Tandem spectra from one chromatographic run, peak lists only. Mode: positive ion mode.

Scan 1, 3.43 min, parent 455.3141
70.0653=37
81.0700=57
83.0495=54
86.0965=45
93.0700=35
95.0856=74
105.0700=44
107.0854=67
109.1012=47
110.0715=39
116.0707=35
119.0854=68
121.1012=46
131.0854=36
133.1014=54
135.1168=34
144.1018=43
145.1011=59
147.1170=49
157.1011=39
159.1169=71
161.0961=50
161.1325=68
171.1170=40
173.1325=76
175.1481=52
185.1323=33
187.1485=46
189.1273=57
199.1488=45
201.1638=41
217.1579=32
272.0365=33
313.0636=39
437.3038=40
455.3170=100

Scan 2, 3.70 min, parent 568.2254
107.0853=2
393.2097=35
394.2122=9
411.2203=72
412.2236=21
429.2308=55
430.2341=16
447.2414=44
448.2451=12
465.2510=6
491.1776=8
492.1806=2
509.1883=17
510.1907=6
527.1983=100
528.2017=30
545.2090=21
546.2127=6

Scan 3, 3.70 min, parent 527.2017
74.0603=4
81.0701=4
93.0698=2
95.0855=3
107.0853=3
109.1009=2
119.0855=2
121.1012=2
133.1012=2
147.1168=2
159.1172=3
172.9429=3
193.0860=6
199.1480=2
213.1642=3
315.0488=6
316.0562=3
331.0806=66
332.0838=12
355.2642=9
393.2100=40
394.2126=11
411.2203=100
412.2238=28
429.2310=66
430.2343=19
447.2415=54
448.2444=15
465.2515=7
466.2560=2
491.1759=8
492.1773=2
509.1880=18
510.1887=5
527.1989=75

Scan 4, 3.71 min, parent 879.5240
95.0855=2
105.0698=3
107.0854=3
119.0855=3
133.1010=3
145.1010=4
147.1168=2
159.1168=4
177.0546=4
199.1480=3
213.1635=6
227.1792=3
241.1950=3
245.1534=3
261.1837=3
313.2147=2
319.2410=3
337.2517=5
355.2631=100
356.2664=22
373.2737=58
374.2766=14

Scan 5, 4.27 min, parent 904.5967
355.2610=5
373.2740=4
397.2708=5
431.2768=100
432.2795=29
433.2836=3
495.3074=18
496.3129=8
497.3176=3

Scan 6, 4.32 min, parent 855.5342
86.0965=3
355.2614=4
411.2242=3
429.2338=4
447.2488=100
448.2517=23
465.2522=32
466.2549=7

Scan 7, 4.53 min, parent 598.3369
95.0855=3
109.1014=3
146.0600=35
147.0638=3
162.0549=100
163.0584=8
180.1017=6
190.0498=47
191.0528=4
208.0604=88
209.0639=9
355.2615=7
447.3482=3
547.2921=4
575.2916=3

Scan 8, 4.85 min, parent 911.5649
86.0967=11
437.1936=100
438.1971=23

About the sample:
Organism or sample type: Mus musculus
Instrument: Q Exactive
Study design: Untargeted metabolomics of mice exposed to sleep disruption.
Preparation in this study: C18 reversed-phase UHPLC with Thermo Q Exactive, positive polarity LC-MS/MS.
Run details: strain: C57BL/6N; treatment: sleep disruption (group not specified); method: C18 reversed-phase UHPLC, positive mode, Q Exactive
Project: ONR MouseStudy
Accession: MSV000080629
